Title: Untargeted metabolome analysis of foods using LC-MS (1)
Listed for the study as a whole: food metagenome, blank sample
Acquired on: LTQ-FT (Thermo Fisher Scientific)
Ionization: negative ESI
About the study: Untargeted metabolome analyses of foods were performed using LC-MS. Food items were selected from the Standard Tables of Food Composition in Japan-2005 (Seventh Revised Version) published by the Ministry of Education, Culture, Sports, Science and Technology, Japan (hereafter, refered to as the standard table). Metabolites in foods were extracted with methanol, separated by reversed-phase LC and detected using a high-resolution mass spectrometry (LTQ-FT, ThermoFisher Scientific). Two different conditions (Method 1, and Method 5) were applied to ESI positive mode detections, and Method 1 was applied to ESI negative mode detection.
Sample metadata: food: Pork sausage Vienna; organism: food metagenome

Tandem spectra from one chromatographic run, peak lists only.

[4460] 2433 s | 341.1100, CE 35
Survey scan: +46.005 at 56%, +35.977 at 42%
ABUNDANT [>25%]: m/z 297.113, 179.014
LESS ABUNDANT [5-25%]: m/z 324.993, 323.939, 323.152, 304.869, 302.999, 296.207, 295.172, 280.837, 227.238, 161.064, 143.023, 130.985, 118.899, 113.014, 101.093
LOW ABUNDANCE [<5%]: m/z 206.949

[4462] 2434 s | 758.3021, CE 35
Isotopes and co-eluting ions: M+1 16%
ABUNDANT [>25%]: m/z 740.335
LESS ABUNDANT [5-25%]: m/z 643.189, 625.321, 550.464, 514.369
LOW ABUNDANCE [<5%]: m/z 735.786, 593.893, 286.150

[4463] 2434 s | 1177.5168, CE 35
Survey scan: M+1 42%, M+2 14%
ABUNDANT [>25%]: m/z 1160.602, 1159.452, 1141.473, 997.458, 996.490
LESS ABUNDANT [5-25%]: m/z 1154.318, 1142.450, 979.413, 978.401, 933.551, 915.520, 881.562, 522.363
LOW ABUNDANCE [<5%]: m/z 952.280, 934.482, 916.496, 899.646, 703.363

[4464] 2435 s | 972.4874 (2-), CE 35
ABUNDANT [>25%]: m/z 1452.497, 957.758, 954.644, 950.669, 948.624, 945.573, 941.229
LESS ABUNDANT [5-25%]: m/z 1482.598, 948.004, 939.490, 937.653, 926.375, 924.190, 917.466, 880.994, 876.048, 733.107, 731.123

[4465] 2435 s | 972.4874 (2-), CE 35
ABUNDANT [>25%]: m/z 957.800, 954.993, 950.566, 949.676, 948.788, 942.170, 941.476, 939.709, 933.669, 932.996, 917.646
LESS ABUNDANT [5-25%]: m/z 1453.849, 1452.693, 951.260, 924.111, 854.185, 839.219, 726.366

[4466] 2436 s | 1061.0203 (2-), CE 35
ABUNDANT [>25%]: m/z 1982.733, 1043.096, 1042.416, 1008.208, 999.479, 794.033
LESS ABUNDANT [5-25%]: m/z 1995.384, 1957.785, 1733.076, 1459.591, 1211.874, 1051.854, 1036.795, 1029.373, 949.585, 940.221, 891.408, 729.691

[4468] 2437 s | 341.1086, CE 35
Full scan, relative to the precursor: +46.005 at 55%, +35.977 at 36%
ABUNDANT [>25%]: m/z 179.001
LESS ABUNDANT [5-25%]: m/z 323.030, 305.185, 302.979, 297.093, 295.077, 264.935, 160.873, 148.949, 142.975, 130.930, 124.935, 118.935, 112.939

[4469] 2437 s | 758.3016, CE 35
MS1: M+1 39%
ABUNDANT [>25%]: m/z 740.311
LESS ABUNDANT [5-25%]: m/z 643.393, 625.304, 514.303
LOW ABUNDANCE [<5%]: m/z 550.300

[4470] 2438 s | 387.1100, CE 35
ABUNDANT [>25%]: m/z 341.166
LESS ABUNDANT [5-25%]: m/z 369.212, 343.253
LOW ABUNDANCE [<5%]: m/z 370.118, 357.332, 345.354, 297.301, 275.080, 236.129, 161.105

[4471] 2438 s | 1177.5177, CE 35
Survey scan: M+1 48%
ABUNDANT [>25%]: m/z 1160.594, 1159.461, 1142.416, 1141.388, 997.560, 996.476
LESS ABUNDANT [5-25%]: m/z 1154.528, 979.516, 978.461, 933.440, 915.370, 898.441, 897.247, 784.343, 734.598, 523.412, 522.443
LOW ABUNDANCE [<5%]: m/z 934.578

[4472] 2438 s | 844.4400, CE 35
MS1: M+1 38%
ABUNDANT [>25%]: m/z 826.486
LESS ABUNDANT [5-25%]: m/z 827.682, 814.445, 810.403, 782.541, 756.890
LOW ABUNDANCE [<5%]: m/z 809.516, 808.454, 799.986, 796.195, 770.343, 741.440, 613.049, 569.513, 565.486

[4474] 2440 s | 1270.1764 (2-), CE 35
ABUNDANT [>25%]: m/z 1255.115, 1252.588, 1246.678, 1246.064
LESS ABUNDANT [5-25%]: m/z 1892.734, 1818.847, 1453.715, 1452.684, 1255.759, 1239.105, 1237.465, 1231.337, 1226.361, 1224.378, 1215.235, 1173.725, 611.302, 581.491

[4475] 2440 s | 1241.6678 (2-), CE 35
ABUNDANT [>25%]: m/z 1217.928
LESS ABUNDANT [5-25%]: m/z 1986.054, 1984.425, 1452.578, 1226.985, 1223.972, 1219.576, 1210.761, 1208.796, 1195.836, 931.073, 909.135, 554.390
LOW ABUNDANCE [<5%]: m/z 1818.935, 1482.632, 1224.774, 1186.499, 945.995

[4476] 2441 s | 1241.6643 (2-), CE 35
ABUNDANT [>25%]: m/z 1217.620
LESS ABUNDANT [5-25%]: m/z 1482.623, 1452.681, 1226.676, 1223.450, 1219.416, 1210.648, 1208.645, 1195.732, 964.251, 931.168, 924.053, 909.159, 554.411
LOW ABUNDANCE [<5%]: m/z 1862.916, 1224.272, 1186.519, 725.929

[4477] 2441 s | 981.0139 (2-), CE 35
ABUNDANT [>25%]: m/z 963.373, 850.630
LESS ABUNDANT [5-25%]: m/z 964.143, 923.795, 914.921, 865.047, 851.566, 842.266, 841.586, 793.221
LOW ABUNDANCE [<5%]: m/z 965.694, 952.843, 859.875, 849.794, 784.465, 659.049

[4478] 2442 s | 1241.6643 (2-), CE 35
ABUNDANT [>25%]: m/z 1227.331, 1218.379, 1217.723
LESS ABUNDANT [5-25%]: m/z 1453.711, 1452.738, 1226.566, 1224.761, 1223.961, 1219.901, 1211.366, 1210.616, 1209.898, 1208.992, 1196.185, 1186.949, 931.402, 909.219, 554.478

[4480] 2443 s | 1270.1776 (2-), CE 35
ABUNDANT [>25%]: m/z 1246.348
LESS ABUNDANT [5-25%]: m/z 1453.691, 1452.519, 1255.949, 1255.233, 1252.426, 1247.403, 1239.222, 1236.998, 931.152, 611.364
LOW ABUNDANCE [<5%]: m/z 1893.666, 1862.677, 1253.170, 1237.644, 1215.366, 1173.189, 581.394

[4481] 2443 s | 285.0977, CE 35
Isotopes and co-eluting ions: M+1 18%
ABUNDANT [>25%]: m/z 122.923
LESS ABUNDANT [5-25%]: m/z 267.000

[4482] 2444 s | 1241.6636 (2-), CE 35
ABUNDANT [>25%]: m/z 1217.856
LESS ABUNDANT [5-25%]: m/z 1452.690, 1227.203, 1226.526, 1223.969, 1219.815, 1210.809, 1209.171, 1208.463, 1186.655, 931.227, 554.336
LOW ABUNDANCE [<5%]: m/z 1453.741, 1204.669, 1195.656, 1145.172, 1122.821, 909.218

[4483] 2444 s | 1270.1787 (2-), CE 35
ABUNDANT [>25%]: m/z 1255.482, 1246.901, 1246.263
LESS ABUNDANT [5-25%]: m/z 1863.328, 1453.723, 1452.687, 1256.253, 1253.587, 1252.665, 1248.411, 1239.648, 1238.564, 1237.386, 1224.703, 931.476, 611.419, 581.474
LOW ABUNDANCE [<5%]: m/z 909.315

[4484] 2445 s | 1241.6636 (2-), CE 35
ABUNDANT [>25%]: m/z 1226.673, 1217.759
LESS ABUNDANT [5-25%]: m/z 1974.372, 1818.798, 1482.587, 1452.698, 1210.403, 1208.685, 1195.789, 1186.592, 1144.814, 946.137, 909.023, 554.397, 524.455
LOW ABUNDANCE [<5%]: m/z 1125.521, 964.584, 931.036

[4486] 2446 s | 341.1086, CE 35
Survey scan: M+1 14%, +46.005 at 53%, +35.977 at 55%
ABUNDANT [>25%]: m/z 178.923
LESS ABUNDANT [5-25%]: m/z 295.089, 161.069, 142.989, 130.986, 119.007, 113.004
LOW ABUNDANCE [<5%]: m/z 323.164, 297.021

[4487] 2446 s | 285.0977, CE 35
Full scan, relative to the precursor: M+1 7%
ABUNDANT [>25%]: m/z 122.924
LESS ABUNDANT [5-25%]: m/z 267.079

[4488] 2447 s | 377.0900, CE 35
ABUNDANT [>25%]: m/z 341.196
LESS ABUNDANT [5-25%]: m/z 345.223, 332.942, 331.141, 215.039, 178.924, 160.891
LOW ABUNDANCE [<5%]: m/z 359.379

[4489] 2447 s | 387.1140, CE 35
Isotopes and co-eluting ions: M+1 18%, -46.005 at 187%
ABUNDANT [>25%]: m/z 341.195
LOW ABUNDANCE [<5%]: m/z 369.043

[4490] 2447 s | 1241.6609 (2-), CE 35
ABUNDANT [>25%]: m/z 1983.453, 1218.031
LESS ABUNDANT [5-25%]: m/z 1452.815, 1227.268, 1226.644, 1224.084, 1208.839, 931.118, 909.343
LOW ABUNDANCE [<5%]: m/z 1482.697, 1453.738, 1224.713, 1217.390, 1210.713, 1199.957, 1195.710, 1186.771, 554.196

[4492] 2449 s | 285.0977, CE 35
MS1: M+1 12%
ABUNDANT [>25%]: m/z 122.944
LOW ABUNDANCE [<5%]: m/z 267.097

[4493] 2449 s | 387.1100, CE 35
ABUNDANT [>25%]: m/z 341.116
LOW ABUNDANCE [<5%]: m/z 369.184

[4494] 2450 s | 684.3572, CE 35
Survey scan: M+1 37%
ABUNDANT [>25%]: m/z 640.436, 622.370
LESS ABUNDANT [5-25%]: m/z 605.413
LOW ABUNDANCE [<5%]: m/z 666.483

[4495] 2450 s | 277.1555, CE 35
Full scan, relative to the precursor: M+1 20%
ABUNDANT [>25%]: m/z 259.103, 141.129, 129.994
LESS ABUNDANT [5-25%]: m/z 263.176, 260.252, 232.998, 216.127, 163.960, 147.046
LOW ABUNDANCE [<5%]: m/z 247.070, 182.867, 167.182, 128.972

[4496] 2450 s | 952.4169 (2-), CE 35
ABUNDANT [>25%]: m/z 934.714
LESS ABUNDANT [5-25%]: m/z 935.703, 926.562, 925.724, 792.191, 783.186
LOW ABUNDANCE [<5%]: m/z 638.383

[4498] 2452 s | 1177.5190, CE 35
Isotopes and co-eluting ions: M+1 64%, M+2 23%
ABUNDANT [>25%]: m/z 1159.423, 1141.534, 996.475
LESS ABUNDANT [5-25%]: m/z 1145.835, 978.380, 933.456, 915.399, 522.393
LOW ABUNDANCE [<5%]: m/z 1115.435, 783.455, 721.342

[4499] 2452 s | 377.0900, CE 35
ABUNDANT [>25%]: m/z 345.081, 341.257
LESS ABUNDANT [5-25%]: m/z 330.912, 215.022, 179.050, 160.968
LOW ABUNDANCE [<5%]: m/z 359.201, 333.147, 280.775, 263.011

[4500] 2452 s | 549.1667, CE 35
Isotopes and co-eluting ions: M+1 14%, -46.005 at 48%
ABUNDANT [>25%]: m/z 503.292
LESS ABUNDANT [5-25%]: m/z 530.310, 442.882, 341.077
LOW ABUNDANCE [<5%]: m/z 531.102, 480.722, 268.999

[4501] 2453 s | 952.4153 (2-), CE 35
ABUNDANT [>25%]: m/z 934.765
LESS ABUNDANT [5-25%]: m/z 926.206, 925.465
LOW ABUNDANCE [<5%]: m/z 638.468

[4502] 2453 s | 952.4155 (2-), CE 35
ABUNDANT [>25%]: m/z 934.529
LESS ABUNDANT [5-25%]: m/z 925.508, 912.403, 638.446
LOW ABUNDANCE [<5%]: m/z 1213.529, 926.465

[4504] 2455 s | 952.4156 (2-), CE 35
ABUNDANT [>25%]: m/z 934.525
LESS ABUNDANT [5-25%]: m/z 925.606, 791.939
LOW ABUNDANCE [<5%]: m/z 926.557, 864.946, 855.927, 783.058

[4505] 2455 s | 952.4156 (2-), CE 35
ABUNDANT [>25%]: m/z 935.046, 934.404, 925.699
LESS ABUNDANT [5-25%]: m/z 926.504, 792.077, 638.390
LOW ABUNDANCE [<5%]: m/z 1213.528, 921.598, 912.558, 865.028, 752.338

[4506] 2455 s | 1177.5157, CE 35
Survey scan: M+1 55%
ABUNDANT [>25%]: m/z 1159.392, 1141.439, 996.461
LESS ABUNDANT [5-25%]: m/z 978.532, 933.407, 915.591, 522.327
LOW ABUNDANCE [<5%]: m/z 1145.474, 898.573, 783.046, 703.310

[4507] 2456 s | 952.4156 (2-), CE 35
ABUNDANT [>25%]: m/z 935.160, 934.430
LESS ABUNDANT [5-25%]: m/z 926.584, 925.753
LOW ABUNDANCE [<5%]: m/z 936.149, 865.235, 792.193, 783.226, 638.435

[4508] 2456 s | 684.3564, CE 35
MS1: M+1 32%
ABUNDANT [>25%]: m/z 640.474, 622.342
LESS ABUNDANT [5-25%]: m/z 666.217, 605.412

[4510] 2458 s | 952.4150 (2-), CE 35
ABUNDANT [>25%]: m/z 934.506
LESS ABUNDANT [5-25%]: m/z 925.619
LOW ABUNDANCE [<5%]: m/z 926.560, 912.471, 791.990, 638.407

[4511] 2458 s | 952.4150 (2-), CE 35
ABUNDANT [>25%]: m/z 935.256, 934.553
LESS ABUNDANT [5-25%]: m/z 926.617, 925.813
LOW ABUNDANCE [<5%]: m/z 1214.351, 917.219, 856.099, 638.334

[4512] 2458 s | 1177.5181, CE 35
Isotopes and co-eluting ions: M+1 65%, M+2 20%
ABUNDANT [>25%]: m/z 1159.449, 1141.474, 996.537
LESS ABUNDANT [5-25%]: m/z 978.490, 933.415, 915.502, 522.446
LOW ABUNDANCE [<5%]: m/z 1155.774, 898.487, 783.517, 703.421, 576.265

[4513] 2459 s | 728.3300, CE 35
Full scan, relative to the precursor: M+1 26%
ABUNDANT [>25%]: m/z 710.930
LESS ABUNDANT [5-25%]: m/z 719.372, 702.036, 428.325
LOW ABUNDANCE [<5%]: m/z 495.916

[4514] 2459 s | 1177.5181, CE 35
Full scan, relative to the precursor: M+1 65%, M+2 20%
ABUNDANT [>25%]: m/z 1160.484, 1159.506, 1141.412, 997.541, 996.392
LESS ABUNDANT [5-25%]: m/z 1142.529, 979.498, 978.359, 933.506, 916.491, 915.453, 898.575, 523.282, 522.222
LOW ABUNDANCE [<5%]: m/z 1161.528, 934.451, 897.261, 540.238

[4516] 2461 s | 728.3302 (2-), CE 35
ABUNDANT [>25%]: m/z 710.811
LESS ABUNDANT [5-25%]: m/z 992.543, 719.442, 711.447, 702.184, 428.349
LOW ABUNDANCE [<5%]: m/z 670.883

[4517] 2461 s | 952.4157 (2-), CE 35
ABUNDANT [>25%]: m/z 935.536, 934.747
LESS ABUNDANT [5-25%]: m/z 926.619, 925.793
LOW ABUNDANCE [<5%]: m/z 792.198, 638.388

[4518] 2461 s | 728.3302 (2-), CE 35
ABUNDANT [>25%]: m/z 719.553, 711.032
LESS ABUNDANT [5-25%]: m/z 993.439, 992.483, 711.962, 702.098, 428.358
LOW ABUNDANCE [<5%]: m/z 671.175, 495.972

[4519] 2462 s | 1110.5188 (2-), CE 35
ABUNDANT [>25%]: m/z 1093.730, 1092.911, 1088.720, 1080.133, 1079.513, 1051.304, 931.161, 922.106
LESS ABUNDANT [5-25%]: m/z 1084.763, 1083.622, 1071.595, 1070.973, 1042.232, 968.709, 940.123, 909.171, 900.014, 728.461

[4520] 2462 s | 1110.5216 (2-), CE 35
ABUNDANT [>25%]: m/z 1997.752, 1093.186, 1092.562, 1088.487, 1079.545
LESS ABUNDANT [5-25%]: m/z 1394.594, 1080.237, 1070.614, 1050.969, 1042.029, 977.509, 931.087, 921.962, 909.158, 899.995, 866.596, 728.535
LOW ABUNDANCE [<5%]: m/z 1071.263

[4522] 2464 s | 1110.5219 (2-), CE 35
ABUNDANT [>25%]: m/z 1093.669, 1092.870, 1080.256, 1079.543, 931.103, 922.202
LESS ABUNDANT [5-25%]: m/z 1394.741, 1089.215, 1088.506, 1084.165, 1071.025, 1060.332, 1051.680, 1051.046, 1042.308, 968.615, 900.215, 728.633

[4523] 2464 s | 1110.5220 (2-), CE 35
ABUNDANT [>25%]: m/z 1093.155, 1092.456, 1088.597, 1079.510
LESS ABUNDANT [5-25%]: m/z 1474.489, 1394.637, 1084.294, 1080.229, 1070.731, 1051.198, 1042.248, 940.031, 930.976, 921.996, 728.507
LOW ABUNDANCE [<5%]: m/z 1395.765, 900.088, 826.603

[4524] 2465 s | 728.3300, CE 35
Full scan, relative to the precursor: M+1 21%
ABUNDANT [>25%]: m/z 711.449, 710.744
LESS ABUNDANT [5-25%]: m/z 719.356, 702.004, 428.291
LOW ABUNDANCE [<5%]: m/z 670.902, 495.870

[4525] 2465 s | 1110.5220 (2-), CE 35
ABUNDANT [>25%]: m/z 1093.745, 1092.961, 1079.844
LESS ABUNDANT [5-25%]: m/z 1089.318, 1088.538, 1087.102, 1084.055, 1080.625, 1071.438, 1060.334, 1051.386, 1042.425, 940.533, 932.024, 931.300, 922.966, 922.179, 900.293

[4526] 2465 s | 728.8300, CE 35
ABUNDANT [>25%]: m/z 710.982
LESS ABUNDANT [5-25%]: m/z 720.046, 719.427, 711.967, 702.136, 428.302

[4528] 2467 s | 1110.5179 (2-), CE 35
ABUNDANT [>25%]: m/z 1986.568, 1093.266, 1079.765
LESS ABUNDANT [5-25%]: m/z 1474.625, 1092.424, 1089.205, 1088.583, 1086.777, 1071.298, 1060.404, 1051.605, 1050.871, 1042.512, 968.862, 931.260, 922.603, 921.868, 728.363

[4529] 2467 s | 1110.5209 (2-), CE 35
ABUNDANT [>25%]: m/z 1092.921, 1088.584, 1079.756
LESS ABUNDANT [5-25%]: m/z 1474.455, 1093.694, 1071.352, 1070.425, 1051.251, 1042.295, 940.132, 931.093, 922.614, 921.907, 915.479, 900.098, 866.478
LOW ABUNDANCE [<5%]: m/z 1083.855, 1061.798

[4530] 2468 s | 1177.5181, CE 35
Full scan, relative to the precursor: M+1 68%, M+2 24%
ABUNDANT [>25%]: m/z 1160.451, 1159.504, 1141.407, 997.421, 996.428
LESS ABUNDANT [5-25%]: m/z 1156.025, 1142.552, 978.532, 933.325, 916.366, 915.439, 703.332, 522.361
LOW ABUNDANCE [<5%]: m/z 979.281, 898.544, 721.349, 576.319, 523.283

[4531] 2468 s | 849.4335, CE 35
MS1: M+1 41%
ABUNDANT [>25%]: m/z 831.403
LESS ABUNDANT [5-25%]: m/z 813.335, 700.398, 639.388, 621.357, 603.508, 589.294, 507.254
LOW ABUNDANCE [<5%]: m/z 819.016, 489.350, 379.414

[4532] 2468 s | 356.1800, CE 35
ABUNDANT [>25%]: m/z 241.038, 182.100
LESS ABUNDANT [5-25%]: m/z 338.256, 326.196, 322.111, 282.275, 227.231, 223.190, 169.988, 152.081, 113.951
LOW ABUNDANCE [<5%]: m/z 304.211, 211.067, 180.983

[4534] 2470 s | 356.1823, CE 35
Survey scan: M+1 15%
ABUNDANT [>25%]: m/z 241.003, 182.041
LESS ABUNDANT [5-25%]: m/z 338.271, 326.252, 282.231, 170.108, 152.069
LOW ABUNDANCE [<5%]: m/z 304.065, 223.202, 114.136

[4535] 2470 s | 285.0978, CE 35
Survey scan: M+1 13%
ABUNDANT [>25%]: m/z 122.949
LESS ABUNDANT [5-25%]: m/z 267.100
LOW ABUNDANCE [<5%]: m/z 197.033

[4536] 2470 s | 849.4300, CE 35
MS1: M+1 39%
ABUNDANT [>25%]: m/z 831.407, 639.383
LESS ABUNDANT [5-25%]: m/z 813.554, 700.320, 621.415, 589.408
LOW ABUNDANCE [<5%]: m/z 827.671, 818.227, 812.917, 545.503, 507.220

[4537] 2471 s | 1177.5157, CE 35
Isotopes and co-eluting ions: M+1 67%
ABUNDANT [>25%]: m/z 1160.496, 1159.477, 1141.433, 997.501, 996.457
LESS ABUNDANT [5-25%]: m/z 1142.493, 979.418, 978.375, 934.584, 933.572, 915.461, 898.477, 522.281
LOW ABUNDANCE [<5%]: m/z 1156.501, 1153.797, 897.399, 801.487, 620.554

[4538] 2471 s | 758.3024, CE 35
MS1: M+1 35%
ABUNDANT [>25%]: m/z 740.318
LESS ABUNDANT [5-25%]: m/z 643.197, 625.260, 514.250

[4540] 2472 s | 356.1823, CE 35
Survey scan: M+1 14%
ABUNDANT [>25%]: m/z 240.999, 182.014
LESS ABUNDANT [5-25%]: m/z 338.145, 326.209, 282.288, 227.208, 170.032, 152.012
LOW ABUNDANCE [<5%]: m/z 223.135, 140.104, 114.024

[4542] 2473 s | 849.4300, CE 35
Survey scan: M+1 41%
ABUNDANT [>25%]: m/z 831.308, 639.393
LESS ABUNDANT [5-25%]: m/z 817.575, 813.395, 700.510, 621.400, 589.496, 507.297, 489.309, 427.272
LOW ABUNDANCE [<5%]: m/z 791.559, 525.523, 241.139

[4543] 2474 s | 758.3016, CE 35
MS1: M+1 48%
ABUNDANT [>25%]: m/z 740.318, 514.221
LESS ABUNDANT [5-25%]: m/z 643.118
LOW ABUNDANCE [<5%]: m/z 736.344, 721.797, 714.587, 713.331, 625.466, 304.269

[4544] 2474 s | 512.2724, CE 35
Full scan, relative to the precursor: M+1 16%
ABUNDANT [>25%]: m/z 495.442, 494.352, 477.386, 397.367
LESS ABUNDANT [5-25%]: m/z 468.426, 380.228, 226.123, 209.125
LOW ABUNDANCE [<5%]: m/z 353.340, 284.208

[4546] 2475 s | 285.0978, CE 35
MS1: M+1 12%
ABUNDANT [>25%]: m/z 122.949
LESS ABUNDANT [5-25%]: m/z 267.030

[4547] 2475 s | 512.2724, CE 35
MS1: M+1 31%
ABUNDANT [>25%]: m/z 495.402, 494.349, 477.384, 397.379
LESS ABUNDANT [5-25%]: m/z 433.376, 380.298, 353.284, 226.043
LOW ABUNDANCE [<5%]: m/z 468.233, 335.283, 227.149, 209.053

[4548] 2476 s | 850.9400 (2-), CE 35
ABUNDANT [>25%]: m/z 833.103, 832.383, 827.058, 701.461, 554.436
LESS ABUNDANT [5-25%]: m/z 1081.332, 964.619, 920.525, 836.227, 829.424, 819.843, 814.327, 702.487, 683.552, 671.446, 640.439, 639.696, 590.515

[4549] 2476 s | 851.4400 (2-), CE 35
ABUNDANT [>25%]: m/z 833.485, 832.517, 827.208, 701.360
LESS ABUNDANT [5-25%]: m/z 1111.567, 964.315, 841.969, 836.098, 829.173, 828.060, 820.105, 818.057, 702.397, 671.315, 640.410, 590.402, 555.496, 554.458
